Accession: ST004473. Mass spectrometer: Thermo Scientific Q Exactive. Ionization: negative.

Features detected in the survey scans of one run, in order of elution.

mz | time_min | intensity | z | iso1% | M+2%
516.991 | 2.98 | 2.5e5 | - | - | -
514.994 | 2.98 | 2.0e5 | - | - | -
819.532 | 2.98 | 1.9e5 | - | - | -
101.024 | 2.99 | 8.4e5 | - | - | -
836.010 | 2.99 | 2.7e5 | - | - | -
598.493 | 2.99 | 2.0e5 | 1 | 62 | -
131.071 | 2.99 | 2.5e5 | - | - | -
159.086 | 2.99 | 2.1e5 | - | - | -
85.030 | 2.99 | 2.0e5 | - | - | -
218.104 | 3.00 | 1.5e6 | 1 | 12 | -
117.056 | 3.00 | 2.8e5 | - | - | -
92.035 | 3.00 | 2.4e5 | - | - | -
128.035 | 3.00 | 6.5e5 | - | - | -
123.049 | 3.00 | 4.3e5 | - | - | -
144.030 | 3.00 | 2.1e5 | - | - | -
99.009 | 3.01 | 2.8e5 | - | - | -
108.030 | 3.01 | 2.6e5 | - | - | -
254.081 | 3.02 | 3.0e5 | - | - | -
198.954 | 3.02 | 2.8e5 | - | - | -
83.050 | 3.02 | 1.9e5 | - | - | -
131.035 | 3.03 | 3.1e5 | - | - | -
151.040 | 3.03 | 2.3e5 | - | - | -
122.033 | 3.03 | 1.9e5 | - | - | -
77.015 | 3.03 | 1.9e5 | - | - | -
118.970 | 3.05 | 2.2e5 | - | - | -
105.038 | 3.05 | 1.9e5 | - | - | -
116.973 | 3.05 | 5.6e5 | - | - | -
121.031 | 3.05 | 2.1e5 | - | - | -
219.088 | 3.07 | 3.0e5 | - | - | -
88.004 | 3.09 | 2.4e5 | - | - | -
94.981 | 3.11 | 2.2e5 | - | - | -
120.038 | 3.12 | 2.0e5 | - | - | -
116.072 | 3.14 | 5.9e5 | - | - | -
130.087 | 3.18 | 8.9e5 | - | - | -
175.025 | 3.19 | 1.9e5 | - | - | -
179.038 | 3.20 | 3.4e5 | - | - | -
119.017 | 3.21 | 2.8e5 | - | - | -
864.577 | 3.21 | 2.0e5 | - | - | -
106.041 | 3.22 | 3.5e5 | - | - | -
255.986 | 3.26 | 2.4e5 | - | - | -
138.020 | 3.30 | 2.3e5 | - | - | -
840.577 | 3.31 | 3.0e5 | - | - | -
95.025 | 3.34 | 2.0e5 | - | - | -
71.014 | 3.37 | 1.1e6 | - | - | -
488.493 | 3.39 | 1.9e5 | - | - | -
435.489 | 3.39 | 1.9e5 | - | - | -
198.954 | 3.40 | 2.7e5 | - | - | -
436.488 | 3.42 | 2.1e5 | - | - | -
144.870 | 3.47 | 1.9e5 | - | - | -
210.932 | 3.49 | 2.0e5 | - | - | -
330.919 | 3.49 | 3.0e5 | - | - | -
252.942 | 3.49 | 1.9e5 | - | - | -
96.922 | 3.50 | 6.8e5 | - | - | -
200.932 | 3.50 | 2.2e5 | - | - | -
87.045 | 3.50 | 2.9e5 | - | - | -
106.041 | 3.60 | 2.8e5 | - | - | -
86.000 | 3.61 | 1.4e6 | - | - | -
186.104 | 3.63 | 2.0e5 | - | - | -
135.045 | 3.64 | 3.0e5 | - | - | -
144.046 | 3.66 | 1.1e6 | - | - | -
396.349 | 3.66 | 2.3e5 | - | - | -
327.233 | 3.66 | 2.2e5 | 1 | 30 | -
126.905 | 3.69 | 2.9e5 | - | - | -
279.233 | 3.70 | 8.7e5 | 1 | 19 | -
339.200 | 3.71 | 4.8e5 | - | - | -
98.949 | 3.71 | 4.8e5 | - | - | -
281.249 | 3.72 | 1.3e6 | 1 | 20 | -
311.169 | 3.72 | 8.6e5 | 1 | 20 | -
248.080 | 3.72 | 4.5e5 | 2 | 28 | -
372.304 | 3.72 | 2.5e5 | 1 | 28 | -
393.278 | 3.72 | 9.1e5 | 1 | 23 | -
325.185 | 3.72 | 7.4e5 | 1 | 19 | -
367.244 | 3.72 | 4.8e5 | - | - | -
319.241 | 3.72 | 3.6e5 | - | - | -
265.148 | 3.72 | 3.3e5 | - | - | -
297.153 | 3.73 | 4.2e5 | 1 | 19 | -
269.249 | 3.73 | 3.7e5 | - | - | -
106.041 | 3.74 | 3.0e5 | - | - | -
83.025 | 3.74 | 2.4e5 | - | - | -
366.250 | 3.75 | 2.9e5 | - | - | -
395.275 | 3.75 | 2.9e5 | - | - | -
323.091 | 3.75 | 2.4e5 | - | - | -
291.210 | 3.77 | 2.2e5 | - | - | -
253.218 | 3.77 | 5.9e5 | - | - | -
116.929 | 3.80 | 2.7e5 | - | - | -
116.004 | 3.81 | 2.4e5 | - | - | -
227.202 | 3.83 | 7.8e5 | 1 | 16 | -
241.218 | 3.83 | 4.6e5 | - | - | -
255.197 | 3.83 | 3.4e5 | - | - | -
208.986 | 3.83 | 2.9e5 | - | - | -
229.145 | 3.86 | 4.1e5 | 1 | 15 | -
329.153 | 3.87 | 3.3e5 | 1 | 20 | 36
293.176 | 3.88 | 8.5e5 | 1 | 20 | -
199.171 | 3.88 | 8.0e5 | 1 | 13 | -
225.994 | 3.88 | 2.8e5 | - | - | -
223.997 | 3.89 | 9.1e5 | - | - | -
171.030 | 3.90 | 2.3e5 | - | - | -
297.244 | 3.90 | 2.2e5 | 1 | 21 | -
289.130 | 3.91 | 6.8e5 | 1 | 15 | -
215.056 | 3.92 | 3.0e5 | - | - | -
253.085 | 3.92 | 3.1e5 | - | - | -
277.130 | 3.92 | 3.0e5 | - | - | -
248.998 | 3.93 | 1.6e6 | 1 | 13 | 5
161.009 | 3.93 | 1.4e6 | 1 | 6 | -
269.213 | 3.93 | 4.2e5 | - | - | -
243.160 | 3.93 | 3.1e5 | - | - | -
224.981 | 3.93 | 2.3e5 | - | - | -
275.114 | 3.95 | 2.9e5 | - | - | -
190.008 | 3.95 | 2.6e5 | - | - | -
171.139 | 3.95 | 6.3e5 | - | - | -
217.108 | 3.96 | 4.5e5 | - | - | -
299.078 | 3.96 | 3.1e5 | - | - | -
309.112 | 3.96 | 2.6e5 | - | - | -
273.135 | 3.96 | 1.4e6 | 1 | 14 | -
106.041 | 3.96 | 2.5e5 | - | - | -
148.041 | 3.96 | 1.9e5 | - | - | -
159.030 | 3.97 | 2.6e5 | - | - | -
245.067 | 3.97 | 2.4e5 | - | - | -
241.181 | 3.97 | 2.1e5 | - | - | -
177.041 | 3.97 | 8.1e5 | - | - | -
311.127 | 3.97 | 3.0e5 | - | - | -
299.260 | 3.97 | 2.6e5 | - | - | -
174.049 | 3.97 | 2.5e5 | - | - | -
157.123 | 3.98 | 1.6e6 | 1 | 11 | -
201.041 | 3.98 | 3.1e5 | - | - | -
345.156 | 3.98 | 2.0e5 | - | - | -
163.077 | 3.99 | 3.1e5 | - | - | -
179.035 | 3.99 | 2.6e5 | - | - | -
255.088 | 3.99 | 1.1e6 | 1 | 14 | -
227.166 | 3.99 | 1.0e6 | 1 | 13 | -
512.269 | 3.99 | 6.7e5 | - | - | -
269.104 | 3.99 | 3.7e5 | - | - | -
555.274 | 3.99 | 3.4e5 | - | - | -
299.114 | 3.99 | 3.1e5 | - | - | -
422.163 | 3.99 | 2.8e5 | 1 | 27 | -
271.228 | 3.99 | 2.6e5 | - | - | -
297.099 | 3.99 | 2.5e5 | - | - | -
275.150 | 3.99 | 2.5e5 | - | - | -
317.125 | 3.99 | 2.3e5 | - | - | -
159.103 | 3.99 | 2.2e5 | - | - | -
253.145 | 4.00 | 4.6e5 | - | - | -
149.061 | 4.00 | 3.5e5 | - | - | -
359.172 | 4.00 | 3.3e5 | - | - | -
239.093 | 4.00 | 2.8e5 | - | - | -
333.092 | 4.00 | 2.5e5 | - | - | -
271.083 | 4.00 | 2.1e5 | - | - | -
143.108 | 4.01 | 1.2e6 | 1 | 9 | -
187.061 | 4.01 | 4.7e5 | - | - | -
241.031 | 4.01 | 4.5e5 | - | - | -
113.061 | 4.01 | 4.3e5 | - | - | -
335.163 | 4.01 | 4.0e5 | - | - | -
243.088 | 4.01 | 3.6e5 | - | - | -
169.051 | 4.01 | 2.8e5 | - | - | -
171.066 | 4.01 | 2.1e5 | - | - | -
357.229 | 4.01 | 1.9e5 | - | - | -
299.187 | 4.01 | 1.1e6 | 1 | 18 | -
265.075 | 4.01 | 9.2e5 | 1 | 10 | -
202.091 | 4.01 | 5.2e5 | - | - | -
241.108 | 4.01 | 4.4e5 | - | - | -
287.114 | 4.01 | 4.1e5 | - | - | -
189.041 | 4.01 | 3.9e5 | - | - | -
269.176 | 4.01 | 3.4e5 | - | - | -
283.119 | 4.01 | 3.3e5 | - | - | -
271.155 | 4.01 | 3.2e5 | - | - | -
313.203 | 4.01 | 2.9e5 | - | - | -
343.177 | 4.01 | 2.9e5 | - | - | -
285.099 | 4.01 | 2.6e5 | - | - | -
199.061 | 4.01 | 2.5e5 | - | - | -
303.109 | 4.01 | 2.4e5 | - | - | -
331.140 | 4.01 | 2.2e5 | - | - | -
241.145 | 4.02 | 1.7e6 | 1 | 14 | -
259.119 | 4.02 | 1.4e6 | 1 | 14 | -
129.092 | 4.02 | 1.3e6 | - | - | -
257.103 | 4.02 | 1.3e6 | 1 | 14 | -
241.073 | 4.02 | 1.2e6 | 1 | 12 | -
507.273 | 4.02 | 7.1e5 | 1 | 28 | -
259.083 | 4.02 | 6.6e5 | - | - | -
255.161 | 4.02 | 5.6e5 | 1 | 17 | -
283.156 | 4.02 | 5.2e5 | 1 | 16 | -
301.130 | 4.02 | 4.5e5 | - | - | -
762.509 | 4.02 | 4.4e5 | - | - | -
239.129 | 4.02 | 4.2e5 | - | - | -
197.082 | 4.02 | 4.1e5 | - | - | -
185.082 | 4.02 | 3.9e5 | - | - | -
185.046 | 4.02 | 3.8e5 | - | - | -
315.146 | 4.02 | 3.8e5 | - | - | -
255.124 | 4.02 | 3.6e5 | - | - | -
285.135 | 4.02 | 3.6e5 | - | - | -
229.072 | 4.02 | 3.5e5 | - | - | -
201.113 | 4.02 | 3.2e5 | - | - | -
297.171 | 4.02 | 3.2e5 | - | - | -
211.134 | 4.02 | 3.2e5 | - | - | -
313.166 | 4.02 | 3.2e5 | - | - | -
283.192 | 4.02 | 2.8e5 | - | - | -
325.106 | 4.02 | 2.6e5 | - | - | -
141.056 | 4.02 | 2.6e5 | - | - | -
369.301 | 4.02 | 2.5e5 | - | - | -
313.131 | 4.02 | 2.5e5 | - | - | -
315.182 | 4.02 | 2.5e5 | - | - | -
219.176 | 4.02 | 2.5e5 | - | - | -
287.187 | 4.02 | 2.5e5 | - | - | -
249.127 | 4.02 | 2.4e5 | - | - | -
329.161 | 4.02 | 2.4e5 | - | - | -
307.096 | 4.02 | 2.3e5 | - | - | -
341.197 | 4.02 | 2.3e5 | - | - | -
357.156 | 4.02 | 2.3e5 | - | - | -
513.272 | 4.02 | 2.3e5 | - | - | -
217.072 | 4.02 | 2.2e5 | - | - | -
271.192 | 4.02 | 2.2e5 | - | - | -
327.146 | 4.02 | 2.2e5 | - | - | -
287.151 | 4.02 | 2.1e5 | - | - | -
269.140 | 4.02 | 2.0e5 | - | - | -
381.133 | 4.02 | 2.0e5 | - | - | -
395.148 | 4.02 | 2.0e5 | - | - | -
351.122 | 4.02 | 1.9e5 | - | - | -
357.193 | 4.02 | 1.9e5 | - | - | -
327.182 | 4.02 | 1.9e5 | - | - | -
229.108 | 4.02 | 1.5e6 | 1 | 11 | -
157.051 | 4.02 | 1.2e6 | 1 | 10 | -
167.035 | 4.02 | 8.5e5 | - | - | -
199.134 | 4.02 | 7.5e5 | 1 | 11 | -
271.119 | 4.02 | 6.8e5 | - | - | -
187.098 | 4.02 | 6.5e5 | - | - | -
227.093 | 4.02 | 5.3e5 | - | - | -
299.150 | 4.02 | 4.9e5 | 1 | 19 | -
185.118 | 4.02 | 4.6e5 | - | - | -
285.171 | 4.02 | 3.1e5 | - | - | -
297.135 | 4.02 | 2.9e5 | - | - | -
152.996 | 4.02 | 2.6e5 | - | - | -
229.181 | 4.02 | 2.5e5 | - | - | -
335.127 | 4.02 | 2.5e5 | - | - | -
153.092 | 4.02 | 2.1e5 | - | - | -
295.096 | 4.02 | 2.1e5 | - | - | -
169.087 | 4.02 | 2.1e5 | - | - | -
203.056 | 4.02 | 2.0e5 | - | - | -
243.124 | 4.03 | 1.1e6 | 1 | 13 | -
257.140 | 4.03 | 7.2e5 | 1 | 17 | -
844.566 | 4.03 | 6.1e5 | - | - | -
123.045 | 4.03 | 5.1e5 | - | - | -
145.087 | 4.03 | 5.0e5 | - | - | -
183.066 | 4.03 | 2.6e5 | - | - | -
379.153 | 4.03 | 2.0e5 | - | - | -
231.088 | 4.03 | 8.1e5 | - | - | -
245.103 | 4.03 | 5.4e5 | - | - | -
227.129 | 4.03 | 4.6e5 | - | - | -
201.077 | 4.03 | 3.0e5 | - | - | -
125.061 | 4.03 | 2.2e5 | - | - | -
334.252 | 4.04 | 5.1e5 | 1 | 21 | -
233.103 | 4.04 | 5.0e5 | - | - | -
97.066 | 4.04 | 4.1e5 | - | - | -
738.509 | 4.04 | 2.7e5 | 1 | 43 | -
277.122 | 4.04 | 2.2e5 | - | - | -
339.086 | 4.04 | 1.9e5 | - | - | -
840.577 | 4.04 | 9.8e5 | 1 | 53 | 15
864.577 | 4.04 | 6.3e5 | 1 | 53 | 28
101.061 | 4.04 | 4.9e5 | - | - | -
136.077 | 4.04 | 2.5e5 | - | - | -
269.080 | 4.04 | 2.3e5 | - | - | -
763.513 | 4.04 | 2.0e5 | - | - | -
136.892 | 4.05 | 6.4e5 | - | - | -
329.483 | 4.05 | 5.8e5 | - | - | -
145.014 | 4.05 | 4.2e5 | - | - | -
868.608 | 4.05 | 3.4e5 | 1 | 57 | -
203.093 | 4.05 | 2.7e5 | - | - | -
840.533 | 4.05 | 1.2e6 | 1 | 49 | -
328.485 | 4.05 | 5.1e5 | - | - | -
816.576 | 4.05 | 4.2e5 | 1 | 48 | -
159.067 | 4.05 | 4.2e5 | - | - | -
333.112 | 4.05 | 4.1e5 | - | - | -
845.569 | 4.05 | 3.1e5 | 1 | 84 | -
383.485 | 4.06 | 2.1e5 | - | - | -
135.895 | 4.06 | 2.1e5 | - | - | -
330.482 | 4.06 | 5.2e5 | - | - | -
313.100 | 4.06 | 3.3e5 | - | - | -
331.480 | 4.06 | 3.2e5 | - | - | -
408.988 | 4.06 | 1.9e5 | - | - | -
489.491 | 4.06 | 1.9e5 | - | - | -
426.186 | 4.10 | 3.8e5 | 1 | 24 | 31
792.533 | 4.12 | 1.2e6 | 1 | 45 | 35
71.014 | 4.14 | 1.2e6 | - | - | -
181.062 | 4.14 | 2.3e5 | - | - | -
83.050 | 4.14 | 2.1e5 | - | - | -
218.104 | 4.15 | 4.1e5 | - | - | -
534.125 | 4.15 | 3.4e5 | - | - | -
127.040 | 4.16 | 1.2e6 | - | - | -
443.148 | 4.16 | 5.9e5 | - | - | -
445.145 | 4.16 | 2.1e5 | - | - | -
850.322 | 4.16 | 4.3e5 | 1 | 70 | -
885.295 | 4.16 | 3.3e5 | - | - | -
106.041 | 4.16 | 2.8e5 | - | - | -
974.275 | 4.16 | 2.2e5 | 1 | 65 | -
588.122 | 4.16 | 2.0e5 | - | - | -
293.080 | 4.16 | 1.9e5 | - | - | -
143.071 | 4.17 | 6.9e5 | 1 | 9 | -
405.913 | 4.17 | 4.5e5 | 1 | 27 | -
976.273 | 4.17 | 3.5e5 | - | - | -
117.056 | 4.17 | 2.0e5 | - | - | -
406.422 | 4.17 | 4.2e5 | - | - | -
378.132 | 4.18 | 4.4e5 | 1 | 31 | -
159.067 | 4.18 | 4.3e5 | - | - | -
478.121 | 4.19 | 9.7e5 | 1 | 34 | 64
532.128 | 4.19 | 3.5e5 | - | - | -
143.035 | 4.19 | 1.9e5 | - | - | -
849.319 | 4.19 | 7.0e5 | - | - | -
406.429 | 4.19 | 5.1e5 | 1 | 27 | -
405.907 | 4.20 | 5.1e5 | 1 | 27 | -
586.125 | 4.20 | 4.6e5 | - | - | -
406.436 | 4.20 | 3.9e5 | - | - | -
531.124 | 4.20 | 1.1e6 | - | - | -
116.973 | 4.20 | 4.0e5 | - | - | -
444.141 | 4.21 | 6.7e5 | - | - | -
584.128 | 4.21 | 3.1e5 | - | - | -
886.298 | 4.21 | 2.4e5 | - | - | -
533.121 | 4.21 | 1.1e6 | - | - | -
977.276 | 4.21 | 1.9e5 | - | - | -
535.118 | 4.22 | 3.4e5 | - | - | -
887.294 | 4.22 | 2.6e5 | 1 | 65 | -
141.017 | 4.23 | 1.2e6 | - | - | -
159.066 | 4.23 | 3.0e5 | - | - | -
405.914 | 4.33 | 2.5e5 | 1 | 26 | -
406.437 | 4.38 | 1.9e5 | - | - | -
405.904 | 4.43 | 3.2e5 | 1 | 26 | -
159.066 | 4.45 | 2.0e5 | - | - | -
406.429 | 4.47 | 3.3e5 | - | - | -
146.025 | 4.53 | 3.0e5 | - | - | -
106.041 | 4.54 | 4.5e5 | - | - | -
405.913 | 4.57 | 2.0e5 | - | - | -
106.041 | 4.78 | 2.5e5 | - | - | -
330.919 | 4.88 | 2.8e5 | - | - | -
106.041 | 4.90 | 3.2e5 | - | - | -
171.103 | 5.14 | 1.0e6 | - | - | -
106.041 | 5.31 | 2.5e5 | - | - | -
199.098 | 5.42 | 3.1e5 | - | - | -
106.041 | 5.63 | 2.3e5 | - | - | -
98.949 | 5.64 | 2.5e5 | - | - | -
514.285 | 5.66 | 5.0e5 | - | - | -
127.077 | 5.83 | 2.0e5 | - | - | -
106.041 | 5.98 | 4.7e5 | - | - | -
127.017 | 6.05 | 2.4e5 | - | - | -
127.017 | 6.16 | 2.4e5 | - | - | -
443.991 | 6.22 | 3.0e5 | - | - | -
785.670 | 6.26 | 3.0e5 | - | - | -
873.341 | 6.30 | 2.0e5 | - | - | -
946.010 | 6.30 | 1.9e5 | 1 | 37 | -
838.007 | 6.33 | 6.4e5 | - | - | -
570.993 | 6.33 | 2.0e5 | - | - | -
127.017 | 6.34 | 2.2e5 | - | - | -
640.999 | 6.45 | 2.7e5 | - | - | -
127.017 | 6.45 | 2.5e5 | - | - | -
695.999 | 6.46 | 4.7e5 | - | - | -
496.994 | 6.46 | 4.4e5 | - | - | -
481.324 | 6.46 | 3.6e5 | - | - | -
782.341 | 6.46 | 2.6e5 | - | - | -
766.005 | 6.46 | 2.3e5 | - | - | -
553.992 | 6.46 | 2.5e5 | - | - | -
446.653 | 6.47 | 3.4e5 | - | - | -
551.328 | 6.47 | 3.3e5 | - | - | -
801.340 | 6.47 | 2.5e5 | - | - | -
463.655 | 6.47 | 2.7e5 | - | - | -
786.335 | 6.48 | 1.9e5 | - | - | -
490.490 | 6.48 | 7.1e5 | - | - | -
518.989 | 6.52 | 2.3e5 | 3 | 70 | -
554.657 | 6.53 | 2.0e5 | - | - | -
837.342 | 6.54 | 4.4e5 | - | - | -
501.654 | 6.54 | 2.5e5 | - | - | -
543.493 | 6.54 | 2.5e5 | - | - | -
802.006 | 6.54 | 2.5e5 | - | - | -
550.663 | 6.54 | 2.4e5 | - | - | -
642.330 | 6.54 | 2.2e5 | - | - | -
659.332 | 6.54 | 2.2e5 | - | - | -
496.328 | 6.54 | 2.2e5 | - | - | -
427.654 | 6.55 | 4.7e5 | - | - | -
482.655 | 6.55 | 2.5e5 | - | - | -
694.002 | 6.55 | 4.7e5 | - | - | -
697.331 | 6.55 | 2.8e5 | - | - | -
438.485 | 6.56 | 3.9e5 | - | - | -
783.673 | 6.56 | 3.1e5 | - | - | -
838.673 | 6.56 | 3.9e5 | - | - | -
542.495 | 6.56 | 2.4e5 | - | - | -
658.001 | 6.56 | 2.1e5 | - | - | -
766.670 | 6.57 | 2.4e5 | - | - | -
836.010 | 6.61 | 4.8e5 | 1 | 66 | -
658.667 | 6.61 | 2.5e5 | - | - | -
587.995 | 6.61 | 2.0e5 | - | - | -
500.322 | 6.61 | 5.2e5 | - | - | -
552.660 | 6.61 | 4.0e5 | - | - | -
465.985 | 6.61 | 3.6e5 | - | - | -
839.005 | 6.61 | 3.1e5 | 3 | 103 | -
694.668 | 6.62 | 5.1e5 | 1 | 24 | -
553.325 | 6.62 | 4.0e5 | - | - | -
515.327 | 6.62 | 3.3e5 | - | - | -
692.671 | 6.62 | 2.5e5 | - | - | -
518.656 | 6.62 | 2.5e5 | - | - | -
695.334 | 6.63 | 5.8e5 | - | - | -
678.332 | 6.63 | 1.9e5 | - | - | -
447.319 | 6.64 | 2.2e5 | - | - | -
544.492 | 6.66 | 2.2e5 | - | - | -
426.989 | 6.67 | 4.7e5 | - | - | -
127.017 | 6.70 | 2.5e5 | - | - | -
445.322 | 6.70 | 5.0e5 | - | - | -
